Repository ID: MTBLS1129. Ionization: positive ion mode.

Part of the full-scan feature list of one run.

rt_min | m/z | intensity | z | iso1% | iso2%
7.43 | 166.105 | 3.9e3 | - | - | -
7.43 | 515.351 | 3.5e3 | - | - | -
7.43 | 713.438 | 3.3e3 | - | - | -
7.45 | 578.517 | 3.7e3 | - | - | -
7.46 | 367.194 | 5.6e4 | 1 | 18 | -
7.46 | 385.167 | 2.7e4 | 1 | 24 | 37
7.46 | 373.210 | 2.4e4 | 1 | 21 | -
7.46 | 311.236 | 2.2e4 | 1 | 21 | -
7.46 | 351.217 | 1.0e4 | 1 | 37 | -
7.46 | 293.225 | 5.4e3 | 1 | 24 | -
7.46 | 768.572 | 3.8e3 | - | - | -
7.47 | 435.181 | 5.7e3 | - | - | -
7.47 | 518.359 | 4.9e3 | 1 | 28 | -
7.47 | 383.277 | 4.2e3 | - | - | -
7.47 | 471.331 | 3.7e3 | - | - | -
7.47 | 247.167 | 3.6e3 | - | - | -
7.47 | 384.310 | 3.4e3 | - | - | -
7.48 | 305.245 | 3.8e3 | - | - | -
7.48 | 480.345 | 7.5e3 | - | - | -
7.48 | 225.911 | 6.1e3 | 1 | 16 | -
7.48 | 359.242 | 3.4e3 | - | - | -
7.49 | 229.142 | 6.3e3 | - | - | -
7.49 | 182.961 | 4.5e3 | - | - | -
7.49 | 445.335 | 3.6e3 | - | - | -
7.49 | 163.098 | 3.3e3 | - | - | -
7.49 | 201.974 | 3.3e3 | - | - | -
7.50 | 217.104 | 7.4e3 | - | - | -
7.50 | 560.410 | 3.4e3 | - | - | -
7.51 | 279.093 | 4.6e4 | 1 | 13 | -
7.51 | 321.212 | 1.8e4 | - | - | -
7.51 | 256.264 | 1.2e4 | - | - | -
7.51 | 151.034 | 8.3e3 | - | - | -
7.51 | 319.196 | 7.1e3 | - | - | -
7.51 | 310.310 | 7.1e3 | - | - | -
7.51 | 241.882 | 6.1e3 | - | - | -
7.51 | 77.039 | 5.1e3 | - | - | -
7.51 | 472.366 | 5.7e3 | 1 | 32 | -
7.51 | 437.196 | 4.6e3 | - | - | -
7.51 | 504.344 | 4.2e3 | - | - | -
7.51 | 421.266 | 4.2e3 | - | - | -
7.51 | 284.910 | 3.6e3 | - | - | -
7.52 | 744.591 | 4.7e3 | - | - | -
7.52 | 768.575 | 4.2e3 | - | - | -
7.52 | 383.200 | 3.6e3 | - | - | -
7.52 | 727.556 | 3.5e3 | - | - | -
7.53 | 166.105 | 4.2e3 | - | - | -
7.54 | 343.286 | 1.3e4 | - | - | -
7.54 | 601.518 | 3.5e3 | - | - | -
7.54 | 378.298 | 6.9e3 | - | - | -
7.54 | 352.178 | 4.0e3 | - | - | -
7.54 | 311.150 | 4.0e3 | - | - | -
7.55 | 237.219 | 1.1e4 | 1 | 18 | -
7.55 | 149.082 | 4.8e3 | - | - | -
7.55 | 359.237 | 3.9e3 | - | - | -
7.55 | 219.207 | 3.6e3 | - | - | -
7.56 | 719.696 | 5.5e4 | 1 | 17 | -
7.56 | 719.910 | 1.2e4 | - | - | -
7.56 | 735.676 | 4.0e3 | - | - | -
7.56 | 307.128 | 1.6e4 | 1 | 15 | -
7.56 | 368.197 | 4.8e3 | 2 | 46 | -
7.57 | 473.191 | 4.4e4 | 1 | 23 | -
7.57 | 455.182 | 3.4e3 | - | - | -
7.58 | 741.407 | 7.4e3 | - | - | -
7.58 | 633.522 | 4.8e3 | - | - | -
7.58 | 358.157 | 3.9e3 | - | - | -
7.58 | 484.474 | 3.8e3 | - | - | -
7.58 | 288.239 | 3.5e4 | 1 | 9 | -
7.58 | 807.568 | 2.7e4 | - | - | -
7.58 | 327.217 | 2.2e4 | 1 | 33 | 16
7.58 | 746.594 | 1.2e4 | 1 | 39 | -
7.58 | 687.387 | 1.1e4 | 1 | 37 | 41
7.58 | 603.533 | 9.0e3 | 1 | 38 | -
7.58 | 733.380 | 8.1e3 | 1 | 42 | -
7.58 | 794.591 | 7.2e3 | - | - | -
7.58 | 259.203 | 6.8e3 | - | - | -
7.58 | 301.074 | 6.8e3 | - | - | -
7.58 | 802.519 | 5.4e3 | 1 | 39 | -
7.58 | 203.177 | 5.2e3 | - | - | -
7.58 | 706.533 | 5.0e3 | - | - | -
7.58 | 678.503 | 4.8e3 | 1 | 43 | -
7.58 | 633.515 | 4.7e3 | 1 | 42 | -
7.58 | 675.428 | 4.6e3 | 1 | 46 | -
7.58 | 115.053 | 4.2e3 | - | - | -
7.58 | 177.163 | 4.1e3 | - | - | -
7.58 | 135.117 | 4.1e3 | - | - | -
7.58 | 131.084 | 3.9e3 | - | - | -
7.58 | 121.100 | 3.7e3 | - | - | -
7.58 | 400.302 | 3.7e3 | - | - | -
7.58 | 191.179 | 3.5e3 | - | - | -
7.58 | 626.392 | 3.5e3 | - | - | -
7.58 | 209.153 | 3.5e3 | - | - | -
7.59 | 730.537 | 5.9e4 | 1 | 32 | -
7.59 | 269.227 | 5.7e4 | - | - | -
7.59 | 305.562 | 3.7e4 | 1 | 17 | -
7.59 | 754.532 | 3.2e4 | - | - | -
7.59 | 221.154 | 3.2e4 | 1 | 14 | -
7.59 | 828.549 | 2.8e4 | 1 | 41 | -
7.59 | 118.065 | 2.0e4 | - | - | -
7.59 | 235.169 | 2.0e4 | - | - | -
7.59 | 359.166 | 1.7e4 | 1 | 20 | -
7.59 | 669.417 | 1.5e4 | 1 | 36 | 8
7.59 | 768.574 | 1.4e4 | 1 | 30 | -
7.59 | 850.550 | 1.2e4 | 1 | 38 | 14
7.59 | 833.584 | 1.2e4 | - | - | -
7.59 | 782.851 | 1.1e4 | - | - | -
7.59 | 854.562 | 1.1e4 | 1 | 42 | -
7.59 | 627.533 | 1.1e4 | - | - | -
7.59 | 605.550 | 9.6e3 | 1 | 40 | -
7.59 | 207.136 | 9.3e3 | - | - | -
7.59 | 411.180 | 7.4e3 | 1 | 27 | -
7.59 | 790.554 | 6.7e3 | 1 | 39 | -
7.59 | 577.519 | 6.1e3 | - | - | -
7.59 | 734.564 | 5.6e3 | - | - | -
7.59 | 128.061 | 4.8e3 | - | - | -
7.59 | 223.170 | 4.7e3 | - | - | -
7.59 | 417.198 | 4.7e3 | - | - | -
7.59 | 575.501 | 4.6e3 | - | - | -
7.59 | 728.517 | 4.6e3 | - | - | -
7.59 | 796.623 | 4.6e3 | 1 | 40 | -
7.59 | 764.544 | 4.0e3 | - | - | -
7.59 | 601.515 | 3.9e3 | 1 | 39 | -
7.59 | 249.185 | 3.9e3 | - | - | -
7.59 | 848.539 | 3.9e3 | - | - | -
7.59 | 763.604 | 3.7e3 | - | - | -
7.59 | 421.269 | 3.6e3 | 1 | 32 | -
7.59 | 876.569 | 3.4e3 | 1 | 49 | -
7.59 | 189.124 | 3.3e3 | - | - | -
7.59 | 629.546 | 3.2e3 | - | - | -
7.59 | 270.279 | 3.7e4 | - | - | -
7.59 | 766.570 | 9.0e3 | - | - | -
7.59 | 744.594 | 8.4e3 | - | - | -
7.59 | 245.227 | 5.0e3 | - | - | -
7.59 | 723.497 | 4.5e3 | - | - | -
7.59 | 774.612 | 4.3e3 | 1 | 35 | -
7.59 | 813.683 | 4.2e3 | - | - | -
7.59 | 836.615 | 3.8e3 | 1 | 44 | -
7.60 | 218.151 | 4.0e3 | - | - | -
7.60 | 626.400 | 3.7e3 | - | - | -
7.60 | 814.635 | 3.3e3 | - | - | -
7.60 | 480.345 | 3.5e4 | 1 | 23 | 5
7.60 | 502.328 | 7.3e3 | 1 | 28 | -
7.60 | 772.614 | 4.3e3 | - | - | -
7.60 | 718.573 | 3.2e3 | - | - | -
7.61 | 909.541 | 3.2e3 | - | - | -
7.62 | 282.277 | 3.3e4 | 1 | 18 | -
7.62 | 425.287 | 1.4e4 | 1 | 25 | -
7.62 | 313.271 | 6.3e3 | 1 | 21 | -
7.63 | 337.103 | 3.9e3 | - | - | -
7.63 | 865.516 | 3.6e3 | - | - | -
7.65 | 280.098 | 4.2e3 | - | - | -
7.65 | 384.304 | 3.7e3 | - | - | -
7.65 | 343.286 | 1.5e4 | - | - | -
7.65 | 142.984 | 4.0e3 | - | - | -
7.66 | 331.262 | 4.7e4 | 1 | 20 | -
7.66 | 437.195 | 4.5e3 | - | - | -
7.66 | 506.359 | 3.8e3 | - | - | -
7.66 | 369.210 | 3.7e3 | - | - | -
7.66 | 111.091 | 3.5e3 | - | - | -
7.66 | 387.181 | 6.2e3 | - | - | -
7.67 | 343.787 | 6.5e3 | - | - | -
7.67 | 547.482 | 3.7e3 | - | - | -
7.67 | 546.487 | 7.4e3 | - | - | -
7.68 | 383.277 | 4.8e3 | - | - | -
7.68 | 709.497 | 4.0e3 | - | - | -
7.68 | 836.606 | 3.9e3 | 1 | 38 | -
7.69 | 281.247 | 1.9e4 | - | - | -
7.69 | 319.194 | 1.6e4 | 1 | 20 | -
7.69 | 335.164 | 1.2e4 | 1 | 20 | -
7.69 | 812.605 | 1.1e4 | - | - | -
7.69 | 344.239 | 5.2e3 | 1 | 31 | -
7.69 | 628.536 | 4.4e3 | - | - | -
7.69 | 360.220 | 4.4e3 | - | - | -
7.69 | 393.198 | 4.4e3 | - | - | -
7.69 | 341.161 | 3.9e3 | - | - | -
7.69 | 175.147 | 3.7e3 | - | - | -
7.69 | 599.502 | 3.6e3 | 1 | 55 | -
7.69 | 245.227 | 4.4e4 | 1 | 19 | -
7.69 | 325.212 | 1.4e4 | 1 | 16 | -
7.69 | 850.552 | 1.2e4 | 1 | 43 | 15
7.69 | 623.315 | 1.2e4 | 1 | 27 | -
7.69 | 831.563 | 8.9e3 | - | - | -
7.69 | 723.498 | 5.2e3 | - | - | -
7.69 | 639.387 | 4.3e3 | 1 | 40 | -
7.69 | 769.581 | 3.5e3 | - | - | -
7.70 | 494.317 | 7.8e3 | - | - | -
7.70 | 583.323 | 5.9e3 | 1 | 40 | -
7.70 | 713.444 | 4.5e3 | - | - | -
7.70 | 909.544 | 3.6e3 | - | - | -
7.70 | 722.506 | 3.4e3 | - | - | -
7.70 | 341.304 | 7.0e3 | 1 | 23 | -
7.70 | 362.244 | 3.9e3 | - | - | -
7.71 | 895.581 | 3.3e3 | - | - | -
7.71 | 339.289 | 8.2e3 | 1 | 25 | -
7.71 | 565.313 | 4.3e3 | - | - | -
7.72 | 744.594 | 7.6e3 | - | - | -
7.72 | 357.298 | 4.0e3 | - | - | -
7.72 | 718.572 | 3.3e3 | - | - | -
7.72 | 515.356 | 3.4e3 | - | - | -
7.73 | 313.272 | 3.0e4 | 1 | 18 | -
7.73 | 399.251 | 3.5e3 | - | - | -
